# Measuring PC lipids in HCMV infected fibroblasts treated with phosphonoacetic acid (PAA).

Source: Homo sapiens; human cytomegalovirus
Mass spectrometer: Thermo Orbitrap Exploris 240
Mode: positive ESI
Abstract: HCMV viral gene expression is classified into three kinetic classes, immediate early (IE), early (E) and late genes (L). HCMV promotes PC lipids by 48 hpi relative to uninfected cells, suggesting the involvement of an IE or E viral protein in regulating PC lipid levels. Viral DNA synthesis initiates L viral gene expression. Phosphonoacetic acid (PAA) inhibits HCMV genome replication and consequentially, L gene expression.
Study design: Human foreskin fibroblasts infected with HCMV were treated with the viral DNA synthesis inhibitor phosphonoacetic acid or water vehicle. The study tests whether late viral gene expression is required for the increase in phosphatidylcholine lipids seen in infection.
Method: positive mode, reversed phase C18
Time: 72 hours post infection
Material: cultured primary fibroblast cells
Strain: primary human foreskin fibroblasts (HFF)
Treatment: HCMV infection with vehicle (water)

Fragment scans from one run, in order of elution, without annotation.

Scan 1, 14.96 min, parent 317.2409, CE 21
77.9833  8.5
102.1276  100.0
103.8896  8.9
262.2628  7.9

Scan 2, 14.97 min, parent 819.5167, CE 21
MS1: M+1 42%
157.0062  97.1
213.2637  86.9
451.4639  91.7
482.5328  90.0
592.7603  100.0
741.4523  90.3
816.6588  92.9

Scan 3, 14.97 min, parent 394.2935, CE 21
57.0701  45.5
65.9568  40.9
81.0987  39.2
117.1280  38.3
132.8884  39.9
139.1696  39.5
150.0268  67.8
151.0278  71.7
209.1172  100.0
223.1684  39.8
313.0107  40.6

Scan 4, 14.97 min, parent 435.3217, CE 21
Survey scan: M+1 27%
89.9929  87.3
94.9313  85.2
153.0347  90.2
195.9101  89.3
201.0684  96.4
203.7691  83.7
213.8659  100.0
223.8292  91.1
234.0034  87.1
302.2115  98.6
333.7872  92.9
338.9425  90.8

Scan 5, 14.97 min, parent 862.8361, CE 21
90.9789  8.6
111.0792  9.1
200.2010  56.7
202.0887  17.6
212.9443  9.5
369.3520  100.0
482.4860  9.5

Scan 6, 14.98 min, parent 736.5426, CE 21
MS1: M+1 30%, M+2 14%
151.1744  3.2
198.8208  3.3
260.0021  3.0
551.3263  10.1
607.3909  13.9
618.7383  3.2
663.4532  14.1
736.5428  100.0

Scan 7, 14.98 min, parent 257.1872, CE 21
148.9451  0.9
193.8970  1.0
195.0125  4.8
257.1876  100.0

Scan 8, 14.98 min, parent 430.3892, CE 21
60.0808  9.5
64.9775  14.4
158.9639  100.0
430.3898  5.9

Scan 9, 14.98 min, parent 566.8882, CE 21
84.0982  26.6
85.9399  29.5
158.9641  100.0
188.7995  28.1
234.9765  32.1
281.2944  31.0
282.2798  46.5
282.2979  43.7
283.2817  61.0
299.3061  69.1
300.3088  49.7
310.3094  56.7
310.3291  33.0
311.3136  76.3
327.3371  50.5
328.3414  60.3
430.9136  57.4

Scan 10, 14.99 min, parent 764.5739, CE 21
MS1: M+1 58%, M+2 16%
102.1276  100.0
764.5737  35.7

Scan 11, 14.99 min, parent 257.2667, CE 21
56.9798  0.7
59.9323  0.8
64.0427  0.8
128.0125  0.8
163.8365  0.8
195.0127  1.7
196.0051  1.0
201.9634  0.8
218.9634  0.8
226.8465  0.7
257.2668  100.0

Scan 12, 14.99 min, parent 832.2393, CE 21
119.0007  7.4
186.9278  8.1
225.0430  7.3
239.0947  12.2
281.0518  11.1
299.0613  20.4
303.0282  6.9
355.0695  60.5
397.0616  5.9
415.0364  6.5
425.0647  5.4
832.2386  100.0

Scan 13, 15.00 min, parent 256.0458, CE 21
88.0757  6.5
125.1072  7.9
157.0796  6.4
194.0093  59.3
256.0461  100.0

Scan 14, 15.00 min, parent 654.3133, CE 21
71.1038  17.4
88.1121  100.0
89.1154  18.9
129.0844  16.4
177.1277  16.3
289.2397  16.9
334.8260  17.8
456.9143  19.2
513.8940  21.9
604.6130  18.8

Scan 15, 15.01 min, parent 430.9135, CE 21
60.0809  9.7
64.9775  8.6
158.9640  100.0
203.0856  13.1
430.9139  14.2

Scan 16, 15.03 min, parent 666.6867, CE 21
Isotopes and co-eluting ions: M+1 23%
96.1317  5.2
102.1277  100.0
225.0838  5.9
295.0060  5.5
309.3264  5.7
310.3113  7.2
327.3395  5.5
340.9943  6.7
355.6631  5.6
362.9680  5.5
447.9817  5.2
504.3063  6.0
554.3355  6.7
565.5665  16.7
610.4009  6.8
628.4012  6.1
666.6869  18.8

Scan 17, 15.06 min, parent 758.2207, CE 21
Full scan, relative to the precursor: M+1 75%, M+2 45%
137.0177  2.8
139.9664  3.8
149.0448  8.2
184.0735  5.3
221.0841  8.4
225.0430  3.8
281.0511  12.7
295.1037  3.7
299.0616  27.5
341.0169  7.4
355.0694  14.2
359.0277  18.8
415.0367  14.9
429.0893  14.8
441.1683  3.2
503.1057  8.6
510.5316  3.0
758.2208  100.0

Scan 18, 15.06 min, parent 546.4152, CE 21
84.0477  40.3
156.1385  100.0
174.1551  46.1
276.2400  31.0
329.9234  41.9
496.0613  41.5

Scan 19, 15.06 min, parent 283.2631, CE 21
67.0755  7.5
89.0598  10.6
99.9138  6.3
133.0858  7.9
151.9889  6.8
162.0285  6.6
266.1021  8.0
270.8434  6.6
283.2632  100.0

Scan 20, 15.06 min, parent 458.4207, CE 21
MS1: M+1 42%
88.1122  100.0
112.0363  50.1
168.9167  59.7
279.7773  52.7

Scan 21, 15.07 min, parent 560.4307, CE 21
76.0734  29.2
88.1123  33.2
158.9639  100.0
170.1541  61.3

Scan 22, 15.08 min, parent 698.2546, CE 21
88.1122  26.7
221.0846  59.9
225.0428  36.5
239.0943  27.6
279.1825  26.5
295.1032  43.6
369.1208  27.8
698.2532  100.0

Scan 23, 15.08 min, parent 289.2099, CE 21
65.8899  9.6
87.8903  9.4
88.1121  100.0
186.1967  10.7
199.9664  10.5

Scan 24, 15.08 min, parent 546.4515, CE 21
117.0802  35.2
131.0326  38.4
156.1383  100.0
194.7676  34.6
375.9419  38.7
494.2685  36.1
513.0555  41.1
533.7245  37.5
544.8522  35.7

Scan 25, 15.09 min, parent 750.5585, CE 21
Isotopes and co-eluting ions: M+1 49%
88.1120  100.0
750.5581  56.1

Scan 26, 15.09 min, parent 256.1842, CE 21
125.1074  0.7
194.0093  4.9
256.1841  100.0

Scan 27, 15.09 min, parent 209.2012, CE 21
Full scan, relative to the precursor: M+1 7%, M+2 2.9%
149.0232  3.8
167.0341  0.8
209.2011  100.0

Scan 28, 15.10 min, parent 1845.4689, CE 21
168.2960  81.5
176.6452  85.4
246.2498  83.3
297.8694  89.2
328.9063  87.6
357.6131  79.3
808.9464  88.7
1242.4457  87.6
1628.6969  86.7
1817.4099  100.0

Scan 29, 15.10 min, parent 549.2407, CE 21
138.8250  83.4
145.8933  71.6
220.7628  75.9
242.7430  72.0
299.3330  73.8
413.2625  100.0
485.5383  80.3

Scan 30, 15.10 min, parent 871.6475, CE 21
94.9683  11.0
209.2014  100.0
250.8654  9.6
269.3323  9.9
307.2917  11.3
318.7237  10.1
341.2702  12.0
771.1171  12.2
871.6418  13.1

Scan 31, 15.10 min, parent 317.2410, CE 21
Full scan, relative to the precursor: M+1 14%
102.1277  100.0
107.0277  11.7
202.0657  20.0

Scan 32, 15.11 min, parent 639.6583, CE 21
102.1278  100.0
103.1312  14.5
215.9017  11.4
300.1186  10.6
538.5370  20.9
639.6583  26.3

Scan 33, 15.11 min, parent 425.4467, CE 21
65.0954  56.4
157.8555  53.0
158.9641  100.0
166.8969  52.6
214.0282  49.4
364.2063  48.8

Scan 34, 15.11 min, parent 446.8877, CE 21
149.0233  69.5
156.9530  31.7
174.9380  100.0
186.1492  30.4
188.8379  32.3
248.7242  32.4
297.1072  28.8

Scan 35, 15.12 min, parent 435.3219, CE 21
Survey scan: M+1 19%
59.9487  30.6
111.1517  26.3
114.1007  29.7
137.9070  28.2
159.1484  27.8
201.0737  26.9
225.9930  27.4
339.7408  30.0
435.3255  100.0

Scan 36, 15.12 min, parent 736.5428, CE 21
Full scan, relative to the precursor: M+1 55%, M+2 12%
139.1482  3.2
143.9205  2.7
191.9298  2.8
214.9573  3.3
221.0587  2.7
259.7916  2.8
335.1328  3.1
386.1261  3.1
495.2669  4.4
551.3260  10.6
556.2201  2.7
607.3905  12.7
616.5613  2.8
663.4526  13.6
666.6528  3.1
697.1216  2.6
736.5422  100.0

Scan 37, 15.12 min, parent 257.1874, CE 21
51.9795  1.1
97.0605  0.8
100.0453  1.0
100.1300  0.8
114.8528  1.0
126.1109  1.1
195.0128  2.5
198.8415  0.9
203.8864  0.9
257.1875  100.0

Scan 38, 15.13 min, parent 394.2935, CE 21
93.9576  33.1
151.0281  43.9
162.1374  33.6
209.1176  100.0
364.1905  32.5
368.6950  31.1

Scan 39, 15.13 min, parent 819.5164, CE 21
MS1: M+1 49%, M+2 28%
151.8315  58.7
156.1747  100.0
170.9007  62.7
175.8165  70.6
254.8729  65.8
384.6718  59.3

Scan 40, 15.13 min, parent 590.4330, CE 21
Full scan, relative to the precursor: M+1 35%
64.9774  24.1
82.8932  16.0
87.0673  16.4
102.1277  100.0
109.0850  16.7
115.8886  18.6
193.0420  17.4
250.7772  17.0
386.7151  15.2
413.2906  18.3
419.8805  17.7
435.7163  18.2
590.4255  20.6

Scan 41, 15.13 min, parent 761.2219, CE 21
80.9481  19.8
96.1015  9.0
184.0734  62.9
205.2033  9.5
217.0633  9.6
600.2910  8.4
761.2187  100.0

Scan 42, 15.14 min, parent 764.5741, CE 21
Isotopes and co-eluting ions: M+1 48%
102.1277  100.0
764.5741  36.7

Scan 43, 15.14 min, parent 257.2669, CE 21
62.9850  0.7
195.0124  3.4
196.0050  1.7
257.2668  100.0

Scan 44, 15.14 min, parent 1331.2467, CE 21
147.1169  5.2
149.1323  8.4
161.1330  4.2
163.1484  6.4
177.1641  4.7
180.9943  3.3
189.1638  4.6
709.7316  4.1
838.4912  3.5
1331.2482  100.0

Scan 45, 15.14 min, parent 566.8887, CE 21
83.9932  30.5
158.9641  100.0
175.8201  31.5
223.7881  34.1
282.2786  93.0
283.2826  48.3
299.3063  83.0
310.3094  70.7
310.3303  64.5
311.3144  53.5
327.3359  37.6
328.3419  64.2
344.2773  41.5
403.1491  33.5
430.9132  82.9

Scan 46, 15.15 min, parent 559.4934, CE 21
67.9983  58.6
71.9076  49.0
88.1121  47.9
90.9815  41.8
147.0762  46.0
159.8193  40.5
285.0681  41.7
288.1320  49.0
356.9344  48.7
469.1800  51.9
475.4008  100.0
517.4479  57.9

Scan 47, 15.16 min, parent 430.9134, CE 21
60.0808  8.3
64.9775  11.4
158.9640  100.0
430.9157  19.4

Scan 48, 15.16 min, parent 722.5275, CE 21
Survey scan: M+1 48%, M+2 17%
91.1218  2.1
111.0302  2.2
174.0907  2.2
177.9804  2.2
495.2671  8.7
551.3278  26.1
607.3914  27.8
663.4544  35.9
664.4601  4.3
722.5263  100.0

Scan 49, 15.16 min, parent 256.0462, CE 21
125.1072  9.6
157.0793  6.3
194.0092  57.4
256.0460  100.0

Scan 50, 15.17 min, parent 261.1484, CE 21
99.9953  100.0

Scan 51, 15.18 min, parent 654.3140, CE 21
72.7811  27.3
88.1122  100.0
104.4361  26.1
104.7354  26.6
276.4240  35.6
500.4965  42.0
